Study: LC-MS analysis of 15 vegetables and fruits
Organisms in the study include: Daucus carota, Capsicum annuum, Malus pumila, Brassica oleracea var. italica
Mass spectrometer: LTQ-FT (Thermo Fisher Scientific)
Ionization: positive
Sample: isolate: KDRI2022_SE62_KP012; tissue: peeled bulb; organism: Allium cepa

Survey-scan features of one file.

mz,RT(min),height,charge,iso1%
508.305,90.45,4.0e3,-,-
613.692,90.50,4.9e3,-,-
338.344,90.50,3.4e3,-,-
675.749,90.57,1.7e4,-,-
614.738,90.57,1.6e4,-,-
750.202,90.57,1.5e4,-,-
748.639,90.57,1.1e4,-,-
671.962,90.57,1.1e4,-,-
964.818,90.57,9.4e3,-,-
967.415,90.57,7.9e3,-,-
1073.307,90.57,5.2e3,-,-
503.036,90.57,5.2e3,-,-
991.669,90.63,1.2e4,-,-
534.293,90.63,1.2e4,-,-
498.285,90.63,4.2e3,-,-
524.308,90.63,4.0e3,-,-
316.285,90.70,5.3e3,-,-
235.170,90.70,5.2e3,-,-
488.357,90.70,4.1e3,-,-
665.452,90.70,3.2e3,-,-
574.319,90.78,8.7e3,-,-
313.238,90.78,3.7e3,-,-
487.297,90.85,9.0e3,-,-
522.252,90.85,7.3e3,-,-
676.595,90.85,5.4e3,-,-
536.268,90.91,7.8e3,-,-
808.629,90.91,4.6e3,-,-
373.239,90.91,3.3e3,-,-
357.243,90.98,3.7e3,-,-
750.991,91.05,5.3e3,-,-
504.323,91.12,6.3e3,-,-
573.491,91.12,4.2e3,-,-
406.242,91.12,3.3e3,-,-
452.283,91.19,2.7e3,-,-
282.279,91.26,6.1e4,1,19
300.290,91.26,2.0e4,-,-
437.374,91.26,1.6e4,-,-
843.096,91.26,1.3e4,-,-
267.269,91.26,2.0e3,-,-
589.464,91.33,1.3e4,-,-
277.180,91.33,1.3e4,-,-
590.469,91.33,8.9e3,-,-
695.499,91.33,6.7e3,-,-
751.771,91.33,5.3e3,-,-
671.541,91.33,4.4e3,-,-
532.350,91.33,4.2e3,-,-
1381.002,91.41,7.2e3,-,-
615.791,91.41,6.8e3,-,-
526.317,91.41,5.3e3,-,-
271.188,91.41,4.0e3,-,-
513.271,91.50,4.0e3,-,-
355.317,91.50,4.0e3,-,-
293.212,91.50,2.8e3,-,-
610.565,91.57,6.3e3,-,-
745.516,91.57,5.7e3,-,-
653.597,91.57,5.5e3,-,-
841.122,91.57,4.6e3,-,-
436.254,91.57,3.6e3,-,-
428.248,91.57,3.3e3,-,-
613.800,91.64,8.7e3,-,-
518.338,91.64,5.9e3,-,-
663.453,91.68,2.3e4,-,-
510.296,91.68,5.2e3,-,-
504.314,91.73,3.9e3,-,-
667.183,91.73,3.6e3,-,-
447.216,91.73,3.6e3,-,-
510.354,91.73,2.7e3,-,-
967.413,91.81,6.4e3,-,-
580.328,91.81,3.3e3,-,-
466.261,91.81,2.8e3,-,-
676.601,91.97,4.2e3,-,-
376.288,91.97,4.1e3,-,-
669.173,91.97,2.7e3,-,-
1072.312,92.04,6.1e3,-,-
494.297,92.04,3.7e3,-,-
430.310,92.04,2.0e3,-,-
282.279,92.09,5.3e4,1,22
300.290,92.09,1.9e4,-,-
841.137,92.09,6.7e3,-,-
611.605,92.09,4.2e3,-,-
522.290,92.09,3.1e3,-,-
325.213,92.14,2.9e3,-,-
653.523,92.19,1.1e4,1,47
839.165,92.19,4.5e3,-,-
344.269,92.26,4.9e3,-,-
357.298,92.26,4.6e3,-,-
408.276,92.26,3.8e3,-,-
536.374,92.33,7.8e3,-,-
700.210,92.33,3.3e3,-,-
745.508,92.39,7.7e3,-,-
670.705,92.39,6.4e3,-,-
550.282,92.45,1.1e4,-,-
613.797,92.45,9.5e3,-,-
536.265,92.50,3.9e4,1,34
522.249,92.50,3.4e4,1,25
505.222,92.50,2.8e4,-,-
468.282,92.50,3.8e3,-,-
510.290,92.50,2.6e3,-,-
843.095,92.55,1.1e4,-,-
512.275,92.55,7.1e3,-,-
458.279,92.55,4.6e3,-,-
502.199,92.61,5.5e3,-,-
332.960,92.61,4.2e3,-,-
673.635,92.66,4.0e3,-,-
470.263,92.66,3.2e3,-,-
441.938,92.72,4.5e3,-,-
1088.346,92.72,3.6e3,-,-
444.994,92.77,4.0e3,-,-
694.496,92.83,1.5e4,-,-
1104.815,92.83,4.6e3,-,-
440.271,92.83,3.9e3,-,-
1074.307,92.90,7.2e3,-,-
1120.604,92.90,5.0e3,-,-
700.220,92.90,3.5e3,-,-
408.222,92.90,3.1e3,-,-
558.313,92.90,2.4e3,-,-
964.821,92.95,9.1e3,-,-
346.283,92.95,4.4e3,-,-
329.264,92.95,3.9e3,-,-
675.319,92.95,3.9e3,-,-
524.310,92.95,3.6e3,-,-
695.501,93.02,7.3e3,-,-
498.288,93.02,3.8e3,-,-
313.239,93.02,3.3e3,-,-
598.344,93.02,2.6e3,-,-
1075.297,93.16,5.3e3,-,-
613.690,93.16,4.5e3,-,-
654.599,93.16,4.1e3,-,-
518.345,93.16,3.0e3,-,-
300.289,93.21,3.6e3,-,-
510.298,93.21,3.5e3,-,-
295.226,93.21,2.3e3,-,-
573.487,93.25,4.4e3,-,-
424.254,93.25,3.6e3,-,-
430.317,93.31,3.3e3,-,-
445.117,93.31,3.1e3,-,-
468.283,93.37,3.9e3,-,-
524.300,93.37,3.7e3,-,-
354.932,93.37,3.3e3,-,-
414.430,93.37,3.1e3,-,-
637.541,93.43,4.4e3,-,-
380.986,93.43,4.3e3,-,-
962.237,93.49,8.7e3,-,-
522.290,93.49,4.3e3,-,-
613.801,93.54,9.8e3,-,-
281.247,93.54,6.4e3,-,-
484.276,93.54,5.2e3,-,-
238.071,93.54,3.6e3,-,-
688.210,93.54,3.6e3,-,-
536.305,93.54,3.2e3,-,-
261.087,93.54,2.5e3,-,-
466.265,93.60,4.5e3,-,-
1073.309,93.65,7.9e3,-,-
675.332,93.65,4.1e3,-,-
341.019,93.69,7.6e3,-,-
444.993,93.69,5.4e3,-,-
267.268,93.69,4.3e3,-,-
309.260,93.69,3.1e3,-,-
1075.314,93.74,5.3e3,-,-
542.313,93.74,4.7e3,-,-
546.333,93.74,2.9e3,-,-
610.568,93.79,5.5e3,-,-
508.298,93.79,3.6e3,-,-
380.227,93.79,3.5e3,-,-
573.489,93.79,3.2e3,-,-
484.392,93.79,2.7e3,-,-
354.319,93.85,1.9e4,1,31
372.346,93.90,6.3e3,-,-
465.102,93.90,6.0e3,-,-
1076.338,93.90,3.8e3,-,-
415.268,93.90,3.7e3,-,-
482.273,93.97,4.7e3,-,-
373.240,93.97,4.0e3,-,-
450.271,93.97,3.8e3,-,-
558.315,93.97,3.8e3,-,-
355.231,93.97,3.2e3,-,-
392.230,93.97,3.1e3,-,-
1075.300,94.03,5.9e3,-,-
676.593,94.03,4.8e3,-,-
675.749,94.10,1.4e4,-,-
357.244,94.10,4.0e3,-,-
763.531,94.10,3.8e3,-,-
645.592,94.14,6.6e3,-,-
394.243,94.14,4.4e3,-,-
540.308,94.14,3.6e3,-,-
496.340,94.14,3.5e3,-,-
498.290,94.14,3.1e3,-,-
378.215,94.14,1.9e3,-,-
1074.316,94.19,7.9e3,-,-
204.086,94.19,2.9e3,-,-
695.498,94.24,7.5e3,-,-
611.603,94.24,4.7e3,-,-
447.216,94.24,3.7e3,-,-
480.282,94.30,4.5e3,-,-
466.272,94.30,3.3e3,-,-
522.294,94.30,3.2e3,-,-
279.159,94.30,2.8e3,-,-
612.645,94.37,1.2e4,-,-
1072.309,94.37,1.0e4,-,-
1120.603,94.37,5.9e3,-,-
